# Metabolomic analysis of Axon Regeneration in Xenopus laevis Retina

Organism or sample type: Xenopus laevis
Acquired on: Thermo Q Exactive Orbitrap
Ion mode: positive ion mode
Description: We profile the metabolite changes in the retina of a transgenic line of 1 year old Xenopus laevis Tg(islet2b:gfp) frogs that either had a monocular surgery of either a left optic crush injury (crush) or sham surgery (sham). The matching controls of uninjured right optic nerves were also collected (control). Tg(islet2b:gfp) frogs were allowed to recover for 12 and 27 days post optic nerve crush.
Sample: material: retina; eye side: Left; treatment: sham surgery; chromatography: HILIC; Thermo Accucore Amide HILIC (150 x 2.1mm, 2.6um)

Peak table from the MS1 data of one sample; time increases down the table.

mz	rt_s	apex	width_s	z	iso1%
296.2940	58	3.6e5	4	-	-
533.3644	58	3.6e5	4	1	26
140.0679	58	3.6e5	4	-	-
342.1009	58	3.5e5	4	-	-
182.1284	58	3.4e5	4	-	-
279.0831	58	3.2e5	4	1	19
563.3542	58	3.1e5	4	1	29
118.0863	58	3.1e5	4	-	-
505.3123	58	3.1e5	4	1	28
173.1070	58	3.0e5	4	-	-
156.0418	58	3.0e5	4	-	-
273.1665	58	3.0e5	4	-	-
371.2758	58	3.0e5	4	1	21
475.3019	58	2.9e5	4	-	-
597.3383	58	2.9e5	4	1	35
533.3438	58	2.8e5	4	1	29
459.3071	58	2.8e5	4	-	-
360.3614	58	2.8e5	4	-	-
333.3335	58	2.8e5	4	-	-
118.1227	58	2.8e5	4	-	-
153.1383	58	2.7e5	4	-	-
301.0745	58	2.7e5	4	-	-
460.3313	58	2.7e5	4	-	-
421.2314	58	2.6e5	4	-	-
641.3645	58	2.6e5	4	-	-
141.1383	58	2.6e5	4	-	-
489.3177	58	2.6e5	4	1	22
577.3699	58	2.5e5	4	1	27
261.1302	58	2.5e5	4	-	-
119.1179	58	2.5e5	4	-	-
226.9509	58	2.5e5	4	-	-
399.2497	58	2.4e5	4	-	-
461.2861	58	2.4e5	4	1	20
553.3123	58	2.4e5	4	1	39
549.3385	58	2.2e5	4	1	33
264.0916	58	2.2e5	4	-	-
357.2601	58	2.1e5	4	-	-
547.2870	58	2.1e5	4	-	-
116.1070	58	2.1e5	4	-	-
635.4117	58	1.9e5	4	1	27
169.1332	58	1.9e5	4	-	-
90.9770	58	1.9e5	5	-	-
461.3473	58	1.8e5	4	-	-
129.1021	58	1.7e5	4	-	-
180.0586	58	1.7e5	4	-	-
203.1750	58	1.7e5	5	-	-
449.2860	58	1.7e5	4	-	-
607.3801	58	1.7e5	4	1	34
431.2759	58	1.7e5	4	-	-
314.3045	58	1.7e5	4	-	-
164.0397	58	1.7e5	4	-	-
270.2784	58	1.6e5	4	-	-
621.3960	58	1.6e5	4	1	25
445.2915	58	1.6e5	4	-	-
172.1692	58	1.6e5	4	-	-
268.2111	58	1.5e5	4	-	-
417.2601	58	1.5e5	4	-	-
228.1014	58	1.5e5	4	-	-
127.1228	58	1.5e5	4	-	-
221.0738	58	1.5e5	4	-	-
166.0859	58	1.5e5	5	-	-
415.2808	58	1.4e5	6	-	-
308.0268	58	1.4e5	4	-	-
409.1824	58	1.4e5	4	-	-
165.0478	58	1.3e5	4	-	-
318.2782	58	1.3e5	6	-	-
415.2105	58	1.2e5	4	-	-
155.1442	58	1.2e5	5	-	-
209.0738	58	1.2e5	4	-	-
144.1380	58	1.2e5	6	-	-
321.1302	58	1.1e5	4	-	-
593.3645	58	1.1e5	4	-	-
400.3104	58	1.1e5	4	-	-
206.0784	58	1.1e5	4	-	-
545.4008	58	1.1e5	4	-	-
331.2082	58	1.1e5	4	-	-
224.1752	58	1.1e5	4	-	-
355.2809	58	1.0e5	5	-	-
278.1167	58	1.0e5	4	-	-
401.2211	58	1.0e5	5	-	-
679.4372	58	9.8e4	4	-	-
527.4336	58	9.7e4	4	-	-
352.3048	58	9.7e4	4	-	-
196.1440	58	9.7e4	6	-	-
665.4221	58	9.5e4	4	-	-
348.3252	58	8.8e4	5	-	-
245.1101	58	8.6e4	4	-	-
155.1539	58	8.5e4	4	-	-
79.9901	61	5.3e5	4	-	-
88.1124	61	3.6e5	4	-	-
298.3096	69	6.6e5	4	1	21
146.1172	69	4.8e5	4	-	-
97.0763	69	4.5e5	4	-	-
132.1017	69	3.5e5	4	-	-
300.3252	69	3.2e5	4	-	-
282.3147	69	3.0e5	4	-	-
87.1002	69	2.6e5	4	-	-
179.0633	69	2.4e5	4	-	-
256.2991	69	2.3e5	4	-	-
95.0607	69	2.1e5	4	-	-
479.3578	69	1.9e5	4	-	-
180.0585	69	1.8e5	4	-	-
106.0458	69	1.8e5	4	-	-
85.0765	69	1.6e5	4	-	-
81.0452	69	1.6e5	4	-	-
100.1123	69	1.5e5	4	-	-
597.3381	69	1.4e5	4	-	-
296.2939	69	1.4e5	4	-	-
414.2140	69	1.3e5	4	-	-
104.1052	69	1.2e5	8	-	-
533.3436	69	1.2e5	4	-	-
641.3644	69	1.2e5	4	-	-
553.3120	69	1.2e5	4	-	-
123.0790	69	1.1e5	4	-	-
489.3176	69	1.1e5	4	-	-
312.2887	69	1.0e5	4	-	-
475.3018	69	1.0e5	4	-	-
459.3068	69	9.0e4	4	-	-
119.1179	69	9.0e4	4	-	-
116.1070	69	8.8e4	4	-	-
87.0921	69	8.7e4	4	-	-
219.0946	75	9.2e5	6	-	-
437.1925	75	7.8e5	6	1	26
132.0031	75	7.5e5	6	-	-
220.0793	75	6.9e5	5	-	-
140.0680	75	6.6e5	5	-	-
256.1502	75	6.5e5	6	-	-
90.9771	75	6.5e5	7	-	-
193.1332	75	5.2e5	6	-	-
127.1230	75	5.1e5	6	-	-
195.1224	75	4.9e5	6	-	-
226.9510	75	4.3e5	7	-	-
251.1848	75	3.5e5	6	-	-
156.0419	75	3.3e5	6	-	-
166.0860	75	3.2e5	6	-	-
301.2155	75	2.9e5	6	-	-
231.1269	75	2.9e5	6	-	-
158.9638	75	2.9e5	8	-	-
113.1057	75	2.5e5	5	-	-
236.0531	75	2.2e5	6	-	-
277.0822	75	2.2e5	6	-	-
206.0761	75	2.0e5	7	-	-
245.1102	75	2.0e5	7	-	-
421.2317	75	1.8e5	7	-	-
415.2105	75	1.6e5	8	-	-
249.1051	75	1.4e5	7	-	-
367.1038	75	1.4e5	6	-	-
317.0485	75	1.4e5	3	-	-
635.4318	75	1.3e5	7	-	-
181.0427	75	1.3e5	9	-	-
721.5050	75	1.2e5	7	-	-
417.2524	75	1.2e5	6	-	-
240.1800	75	1.1e5	8	-	-
298.1279	75	1.1e5	6	-	-
349.2729	75	1.0e5	7	-	-
452.3209	75	9.7e4	8	-	-
402.1689	75	9.7e4	6	-	-
281.1101	75	9.6e4	4	-	-
867.5237	75	9.4e4	6	-	-
308.0268	75	8.8e4	7	-	-
511.0843	75	8.6e4	7	-	-
118.0863	76	8.1e5	6	-	-
164.0398	76	4.3e5	7	-	-
196.1441	76	2.7e5	7	-	-
165.1384	76	2.3e5	7	-	-
206.0786	76	1.8e5	7	-	-
399.3071	77	9.3e5	5	-	-
438.3779	77	9.2e5	5	1	18
488.3574	77	9.1e5	5	1	35
299.1205	77	9.0e5	6	1	20
119.1180	77	8.8e5	5	-	-
685.3909	77	8.7e5	4	1	25
256.1748	77	8.7e5	4	-	-
563.3543	77	8.7e5	5	1	39
533.3439	77	8.4e5	4	1	32
429.3716	77	8.3e5	6	1	32
139.1228	77	8.3e5	6	-	-
503.3540	77	8.3e5	6	1	28
279.0833	77	8.3e5	5	1	23
475.3021	77	8.2e5	4	-	-
401.2864	77	8.1e5	6	1	24
421.3162	77	7.8e5	5	1	19
116.1071	77	7.8e5	5	-	-
321.1302	77	7.6e5	5	-	-
577.3700	77	7.5e5	4	-	-
87.0921	77	7.5e5	3	-	-
81.9883	77	7.4e5	5	-	-
365.1564	77	7.4e5	4	-	-
454.3727	77	7.3e5	5	1	32
121.0163	77	7.3e5	3	-	-
493.3124	77	7.2e5	5	1	19
394.3518	77	7.2e5	4	-	-
459.3072	77	7.1e5	4	1	31
153.1384	77	7.1e5	6	-	-
440.3571	77	7.0e5	5	1	22
635.4117	77	6.9e5	5	1	40
498.3987	77	6.9e5	6	1	28
505.3126	77	6.9e5	5	1	21
233.0781	77	6.9e5	5	-	-
512.4145	77	6.8e5	5	1	22
468.3883	77	6.8e5	5	1	37
81.0452	77	6.7e5	3	-	-
570.4561	77	6.7e5	5	1	42
542.4249	77	6.6e5	5	1	39
212.1488	77	6.6e5	5	-	-
410.3466	77	6.6e5	5	1	19
489.3384	77	6.5e5	6	1	26
314.3046	77	6.5e5	6	-	-
479.3580	77	6.5e5	5	1	22
331.2083	77	6.4e5	4	-	-
270.2785	77	6.4e5	6	-	-
129.1022	77	6.3e5	6	-	-
729.4169	77	6.3e5	4	1	33
517.3697	77	6.2e5	6	-	-
484.3831	77	6.2e5	5	1	24
424.3622	77	6.2e5	5	-	-
119.0854	77	6.1e5	3	-	-
620.4349	77	6.1e5	4	1	46
169.1332	77	6.1e5	6	-	-
489.3178	77	6.0e5	5	1	40
349.1824	77	6.0e5	5	-	-
268.2112	77	5.9e5	5	-	-
461.2863	77	5.9e5	5	-	-
371.2759	77	5.9e5	6	-	-
607.3804	77	5.9e5	4	1	43
158.1537	77	5.8e5	5	-	-
575.4113	77	5.8e5	6	-	-
385.2916	77	5.7e5	5	-	-
160.1329	77	5.6e5	5	-	-
509.2863	77	5.6e5	5	-	-
371.0914	77	5.6e5	5	1	23
123.0791	77	5.6e5	4	-	-
537.3385	77	5.5e5	5	1	30
368.4242	77	5.4e5	4	-	-
625.3907	77	5.2e5	4	1	26
94.0655	77	5.2e5	6	-	-
431.2758	77	5.2e5	6	-	-
549.3386	77	5.1e5	5	1	44
409.1825	77	4.9e5	5	-	-
576.4084	77	4.9e5	5	1	31
556.4404	77	4.9e5	5	-	-
280.2993	77	4.8e5	6	-	-
374.3408	77	4.8e5	4	-	-
203.1751	77	4.8e5	6	-	-
399.2498	77	4.7e5	5	-	-
326.3773	77	4.7e5	5	-	-
318.2784	77	4.6e5	5	-	-
561.3959	77	4.6e5	6	-	-
614.4822	77	4.6e5	5	1	31
393.2084	77	4.6e5	6	-	-
586.4510	77	4.6e5	5	1	35
581.3647	77	4.5e5	5	1	41
453.2085	77	4.5e5	5	-	-
621.3961	77	4.5e5	5	-	-
172.1693	77	4.5e5	6	-	-
228.1014	77	4.5e5	6	-	-
348.3252	77	4.4e5	5	-	-
357.2603	77	4.4e5	5	-	-
619.4375	77	4.4e5	6	-	-
396.3310	77	4.3e5	5	-	-
342.1009	77	4.3e5	4	-	-
445.2917	77	4.2e5	6	-	-
708.4878	77	4.2e5	4	-	-
476.3053	77	4.2e5	5	-	-
387.0861	77	4.2e5	5	-	-
108.0810	77	4.1e5	5	-	-
388.3927	77	4.0e5	5	-	-
101.1076	77	4.0e5	3	-	-
572.4355	77	4.0e5	5	1	15
380.3361	77	4.0e5	5	-	-
528.4091	77	4.0e5	6	-	-
144.1381	77	3.9e5	6	-	-
600.4666	77	3.9e5	4	1	37
651.4065	77	3.9e5	4	-	-
593.3649	77	3.8e5	5	-	-
330.3147	77	3.8e5	6	-	-
254.2836	77	3.8e5	4	-	-
532.3816	77	3.7e5	4	-	-
477.3425	77	3.7e5	5	-	-
391.1923	77	3.7e5	6	-	-
773.4434	77	3.6e5	4	-	-
324.1503	77	3.6e5	5	-	-
186.1849	77	3.6e5	7	-	-
155.1442	77	3.5e5	6	-	-
99.0920	77	3.5e5	5	-	-
437.2346	77	3.4e5	7	-	-
526.3576	77	3.4e5	5	-	-
221.0738	77	3.4e5	6	-	-
449.2863	77	3.3e5	5	-	-
679.4377	77	3.3e5	5	-	-
318.2915	77	3.3e5	5	-	-
591.4057	77	3.3e5	6	-	-
669.4165	77	3.2e5	5	1	24
630.4774	77	3.2e5	4	-	-
155.1540	77	3.1e5	5	-	-
417.2602	77	3.1e5	6	-	-
366.3206	77	3.1e5	5	-	-
200.2005	77	3.0e5	7	-	-
130.1589	77	3.0e5	5	-	-
637.3907	77	3.0e5	7	-	-
91.0545	77	2.9e5	6	-	-
415.2812	77	2.9e5	6	-	-
224.1753	77	2.9e5	5	-	-
405.0524	77	2.9e5	6	-	-
457.2760	77	2.9e5	5	-	-
605.4217	77	2.8e5	6	-	-
113.1053	77	2.8e5	5	-	-
228.2682	77	2.8e5	6	-	-
665.4222	77	2.8e5	6	-	-
209.0739	77	2.8e5	6	-	-
531.3126	77	2.8e5	7	-	-
196.2056	77	2.7e5	6	-	-
174.1486	77	2.7e5	5	-	-
122.0964	77	2.7e5	7	-	-
577.3903	77	2.7e5	6	-	-
540.4245	77	2.7e5	5	-	-
616.4612	77	2.6e5	5	-	-
342.3358	77	2.6e5	6	-	-
362.2467	77	2.6e5	9	-	-
188.1642	77	2.6e5	5	-	-
242.2473	77	2.6e5	7	-	-
411.1609	77	2.6e5	7	-	-
561.3023	77	2.6e5	8	-	-
214.2161	77	2.5e5	9	-	-
302.2835	77	2.5e5	6	-	-
220.0898	77	2.5e5	10	-	-
352.3049	77	2.5e5	5	-	-
536.6116	77	2.5e5	6	-	-
389.1767	77	2.5e5	6	-	-
319.1720	77	2.5e5	6	-	-
312.3616	77	2.4e5	6	-	-
518.3096	77	2.4e5	7	-	-
547.2777	77	2.4e5	6	1	32
658.5083	77	2.4e5	7	-	-
183.1489	77	2.4e5	10	-	-
272.2941	77	2.4e5	7	-	-
497.2347	77	2.3e5	5	-	-
176.1391	77	2.3e5	9	-	-
449.3474	77	2.3e5	5	-	-
723.4635	77	2.3e5	9	-	-
461.3476	77	2.2e5	7	-	-
495.0893	77	2.2e5	7	-	-
621.4167	77	2.2e5	6	-	-
310.2733	77	2.2e5	5	-	-
479.0945	77	2.2e5	6	-	-
182.1900	77	2.2e5	6	-	-
202.1798	77	2.2e5	6	-	-
460.2533	77	2.1e5	4	-	-
540.3732	77	2.1e5	5	-	-
713.4423	77	2.0e5	5	-	-
270.3149	77	2.0e5	5	-	-
320.2941	77	2.0e5	5	-	-
106.0865	77	2.0e5	5	-	-
702.5341	77	2.0e5	6	-	-
516.2943	77	1.9e5	6	-	-
316.3203	77	1.9e5	7	-	-
340.3928	77	1.9e5	5	-	-
752.5136	77	1.9e5	6	-	-
457.3025	77	1.9e5	7	-	-
387.2498	77	1.9e5	6	-	-
665.4644	77	1.8e5	4	-	-
308.2424	77	1.8e5	7	-	-
416.2847	77	1.8e5	6	-	-
428.2572	77	1.8e5	6	-	-
377.2136	77	1.8e5	7	-	-
663.4637	77	1.8e5	7	-	-
231.1123	77	1.8e5	6	-	-
333.1876	77	1.8e5	6	-	-
375.1610	77	1.8e5	5	-	-
674.5033	77	1.8e5	6	-	-
389.3961	77	1.7e5	6	-	-
155.1176	77	1.7e5	9	-	-
644.4927	77	1.7e5	5	-	-
205.0751	77	1.6e5	6	-	-
425.2863	77	1.6e5	6	-	-
501.3749	77	1.6e5	7	-	-
233.2008	77	1.6e5	7	-	-
327.1332	77	1.6e5	6	-	-
328.2320	77	1.6e5	6	-	-
548.3838	77	1.6e5	5	-	-
545.3283	77	1.6e5	7	-	-
242.2838	77	1.6e5	6	-	-
649.4480	77	1.6e5	7	-	-
709.4484	77	1.6e5	8	-	-
452.3934	77	1.5e5	6	-	-
310.1968	77	1.5e5	6	-	-
366.2913	77	1.5e5	7	-	-
389.2498	77	1.5e5	9	-	-
197.1644	77	1.5e5	6	-	-
376.3564	77	1.5e5	4	-	-
457.3487	77	1.5e5	7	-	-
354.4085	77	1.5e5	4	-	-
796.5399	77	1.5e5	6	-	-
481.2607	77	1.5e5	7	-	-
681.4170	77	1.4e5	5	-	-
352.1814	77	1.4e5	4	-	-
707.4896	77	1.4e5	5	-	-
376.2585	77	1.4e5	4	-	-
313.1979	77	1.3e5	6	-	-
328.1411	77	1.3e5	5	-	-
